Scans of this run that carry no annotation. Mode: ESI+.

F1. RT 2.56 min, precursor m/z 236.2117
top, >70%	236.212
high, 30-70%	139.123 154.147
low, <10%	201.104

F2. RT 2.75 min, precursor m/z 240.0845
top, >70%	87.044 172.097
mid, 10-30%	158.081 240.085
low, <10%	153.854

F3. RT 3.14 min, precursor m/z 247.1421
top, >70%	124.087
high, 30-70%	247.142
mid, 10-30%	220.131
low, <10%	81.047

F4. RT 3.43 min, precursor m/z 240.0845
top, >70%	87.044 172.097
high, 30-70%	158.081
mid, 10-30%	240.085
low, <10%	86.060

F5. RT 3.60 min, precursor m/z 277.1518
top, >70%	172.097 250.141 277.152
high, 30-70%	87.044
low, <10%	94.118

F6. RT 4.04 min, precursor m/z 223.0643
top, >70%	223.064
mid, 10-30%	209.012
low, <10%	149.024 200.796

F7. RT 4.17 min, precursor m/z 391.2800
top, >70%	149.023
mid, 10-30%	167.034
low, <10%	80.049 82.930 269.947 282.327 345.278

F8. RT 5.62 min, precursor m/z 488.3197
top, >70%	183.065
high, 30-70%	137.060
mid, 10-30%	165.055
low, <10%	85.028 91.054 93.070 119.049 121.065 147.044 201.075 225.077 239.127 243.086 257.139 299.148 447.346

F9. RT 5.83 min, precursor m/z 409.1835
top, >70%	116.053 172.115
mid, 10-30%	204.088
low, <10%	89.042 297.165 391.356

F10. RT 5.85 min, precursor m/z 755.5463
top, >70%	362.160 380.171
high, 30-70%	316.155
mid, 10-30%	242.154 244.170 270.148 272.163 274.144 288.158 290.175 306.169 334.166 344.150 436.234
low, <10%	109.030 208.864 252.781 298.145 324.180 372.114 458.394 574.234 592.272

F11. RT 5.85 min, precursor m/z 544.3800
top, >70%	183.065
high, 30-70%	137.060
mid, 10-30%	165.055 225.076 243.086
low, <10%	91.054 93.070 121.065 201.076 295.190

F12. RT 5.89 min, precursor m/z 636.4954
top, >70%	335.196
high, 30-70%	289.191 317.185
mid, 10-30%	205.170 262.179
low, <10%	87.044 216.175 219.150 243.187 244.171 261.196 271.181 289.221 290.175

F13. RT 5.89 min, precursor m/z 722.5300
top, >70%	361.212
mid, 10-30%	288.195 315.207 343.201
low, <10%	151.958 156.092 163.827 175.123 207.266 261.135 297.195 299.210 316.190 334.200 379.223 403.223 491.344 573.689 712.743

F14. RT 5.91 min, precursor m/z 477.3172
top, >70%	477.311
high, 30-70%	171.065
mid, 10-30%	365.184
low, <10%	168.965 200.027 287.110 303.349 305.099 309.115 318.836 347.372 356.942 439.253

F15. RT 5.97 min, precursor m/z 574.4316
top, >70%	241.071 574.425
high, 30-70%	151.076 169.049 195.065 297.133
mid, 10-30%	123.080 169.086 177.091 197.081 213.076 223.061 223.097 237.112 247.105 269.102 283.117
low, <10%	141.054 149.059 149.096 155.070 167.071 179.070 179.108 195.101 205.086 209.117 213.112 248.088 249.091 251.092 255.122 332.235 447.348 461.300 462.300

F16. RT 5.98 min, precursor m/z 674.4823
top, >70%	239.092
high, 30-70%	193.086 221.081 257.102
mid, 10-30%	175.076 195.101 313.163
low, <10%	165.092 189.091 211.097 217.086 257.128 263.091 281.104 295.154 319.154 369.229 397.186 425.290 447.344

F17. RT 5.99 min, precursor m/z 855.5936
top, >70%	378.191
high, 30-70%	314.174 332.185
mid, 10-30%	286.180 296.163 342.171 360.181 434.254 452.262
low, <10%	76.905 185.095 262.879 268.170 287.164 298.180 301.943 305.173 315.158 324.160 333.169 352.663 396.203 420.203 429.446 669.539

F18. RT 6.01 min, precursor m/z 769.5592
top, >70%	334.165 352.176
high, 30-70%	288.159 306.169 408.238
mid, 10-30%	242.154 243.138 260.164 270.149 316.154
low, <10%	131.050 195.004 205.086 214.159 215.143 225.127 226.123 233.153 244.170 261.148 272.164 279.158 289.143 298.143 362.233 390.228 464.298

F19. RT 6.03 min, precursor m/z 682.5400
top, >70%	577.460
high, 30-70%	223.144 269.149 288.122
mid, 10-30%	289.127 306.133 307.136 335.194 353.209 381.274 423.287 465.332
low, <10%	83.996 117.090 242.118 251.138 279.834 311.161 440.211 458.453 525.486 674.763

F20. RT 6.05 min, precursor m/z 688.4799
top, >70%	688.476
mid, 10-30%	253.107 308.149 516.329 628.455
low, <10%	161.096 179.107 189.091 189.993 207.102 216.139 225.112 230.119 234.149 235.096 244.133 251.091 262.143 269.100 270.104 271.116 280.154 287.201 290.138 305.172 325.170 327.182 383.244 404.204 409.807 526.299 572.394 576.354

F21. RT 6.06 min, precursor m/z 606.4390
top, >70%	258.149 276.159 434.291
high, 30-70%	217.123 322.164 336.182 606.436
mid, 10-30%	189.127 190.122 233.128 235.133 304.154 335.269 336.272 364.176 364.266 494.401
low, <10%	82.936 121.101 149.096 172.112 184.017 188.143 206.118 207.122 210.052 216.138 234.132 247.768 248.127 294.172 345.322 363.265 382.276 494.317 578.462

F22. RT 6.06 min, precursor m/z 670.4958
top, >70%	250.143
high, 30-70%	182.081 208.133 210.077 251.147 284.149 294.134 326.159 396.277 456.295 610.469
mid, 10-30%	164.071 209.136 228.087 238.144 266.139 295.136 312.142 350.198 452.339 480.330 512.355
low, <10%	136.076 306.206 307.211 312.217 322.201 340.213 351.204 368.206 382.224 424.268 447.348 498.340 530.323 604.569

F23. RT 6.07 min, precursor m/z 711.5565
top, >70%	308.149
mid, 10-30%	262.144 290.139
low, <10%	114.093 117.956 134.982 216.139 244.133 280.154 326.162 364.212 382.225 473.309 539.954 599.503

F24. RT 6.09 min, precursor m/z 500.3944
top, >70%	167.034
mid, 10-30%	125.023 185.044 241.107
low, <10%	139.039 203.055 259.117

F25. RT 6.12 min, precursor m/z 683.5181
top, >70%	308.149
mid, 10-30%	216.138 244.133 262.144 290.138 519.366
low, <10%	115.115 218.155 234.149 264.159 272.128 280.154 326.159 335.217

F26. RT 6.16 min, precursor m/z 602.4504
top, >70%	209.081 227.091 255.086 269.102 490.312
high, 30-70%	163.075 165.091 181.087 223.096 237.074 378.191
mid, 10-30%	103.009 107.877 119.092 131.901 589.055

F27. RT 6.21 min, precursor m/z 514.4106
top, >70%	181.050
high, 30-70%	109.065 514.415
mid, 10-30%	199.060 255.123
low, <10%	81.070 137.060 153.055 447.351

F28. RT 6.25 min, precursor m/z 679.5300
top, >70%	391.260
high, 30-70%	279.133 409.271
mid, 10-30%	205.134 233.128 251.138 297.145 335.196 353.208 465.331 521.394 595.468 679.526
low, <10%	94.034 179.156 187.893 216.102 261.746 307.201 335.272 363.263 437.341 483.337 567.401

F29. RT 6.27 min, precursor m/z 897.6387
top, >70%	406.187
high, 30-70%	388.176
mid, 10-30%	296.164 324.157 342.170 462.251
low, <10%	143.033 268.169 314.173 599.498 794.411

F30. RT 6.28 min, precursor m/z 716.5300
top, >70%	267.086 285.096
high, 30-70%	221.081 249.076 341.160 575.509
mid, 10-30%	193.086 203.070 239.091
low, <10%	81.070 95.086 175.075 177.091 195.102 223.099 249.054 323.149 397.222 601.513

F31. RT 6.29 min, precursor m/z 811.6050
top, >70%	362.161 380.171
high, 30-70%	270.149 316.155 338.160 436.235
mid, 10-30%	242.154 272.164 274.143 288.159 290.175 298.143 302.137 318.171 334.164 344.149
low, <10%	77.951 220.072 243.137 244.170 285.859 300.158 352.178 456.966 492.290 555.803 727.064

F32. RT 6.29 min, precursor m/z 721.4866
top, >70%	721.485
high, 30-70%	221.081 249.075
mid, 10-30%	267.086
low, <10%	81.020 306.895 385.101

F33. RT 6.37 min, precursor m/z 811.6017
top, >70%	320.150
high, 30-70%	362.161 380.171
mid, 10-30%	316.155
low, <10%	86.921 95.092 182.089 191.070 244.171 274.143 288.158 298.144 318.169 344.152 383.693 436.233 530.419

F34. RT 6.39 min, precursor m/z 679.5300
top, >70%	335.196 391.260 465.332
high, 30-70%	279.134 353.207 521.394 679.523
mid, 10-30%	205.134 233.127 251.139 297.144 307.201 325.210 409.270 437.188 437.339 493.248 549.312 595.469 605.370
low, <10%	120.971 205.954 206.117 223.144 279.206 326.396 335.268 336.189 381.277 400.911 483.342 547.555 594.843 661.434

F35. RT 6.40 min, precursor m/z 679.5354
top, >70%	335.197 465.332
high, 30-70%	279.134 353.208 391.259 493.251 549.314 605.373 661.439
mid, 10-30%	233.129 381.123 437.187 521.395 595.469 679.526
low, <10%	141.960 159.041 192.102 205.133 222.751 251.139 335.266 363.262 395.144 439.203 495.264

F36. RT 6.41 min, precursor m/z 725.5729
top, >70%	246.148 294.133 336.144
high, 30-70%	244.133 290.139 312.144 392.207
mid, 10-30%	169.049 218.154 272.128 318.133
low, <10%	120.963 143.849 161.059 191.864 216.139 230.118 248.127 266.137 274.142 292.154 322.979 435.755 522.775

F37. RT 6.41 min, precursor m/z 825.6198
top, >70%	334.164
high, 30-70%	352.177
mid, 10-30%	260.164 270.149 288.159 306.169 316.154
low, <10%	162.947 233.155 242.154 261.149 394.187 404.707 464.302

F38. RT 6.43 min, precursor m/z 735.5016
top, >70%	735.504
high, 30-70%	193.086 221.081
mid, 10-30%	239.091 257.103
low, <10%	342.382 580.642 623.389 623.496 675.482 703.991

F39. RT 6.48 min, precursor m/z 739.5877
top, >70%	308.149
mid, 10-30%	153.054 207.138 234.149 262.143 280.155 290.139
low, <10%	216.139 218.155 244.134 272.129 447.350

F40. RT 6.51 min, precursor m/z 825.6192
top, >70%	334.165 352.176
high, 30-70%	288.159
mid, 10-30%	242.153 243.137 270.149 306.170 316.154
low, <10%	79.021 107.049 150.924 157.048 225.039 240.304 244.168 260.165 274.143 289.143 298.144 301.095 307.154 404.073 464.301 482.318 486.357

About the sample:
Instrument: Q-Exactive
Run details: run type: blank
Dataset: Corn Time Laps II
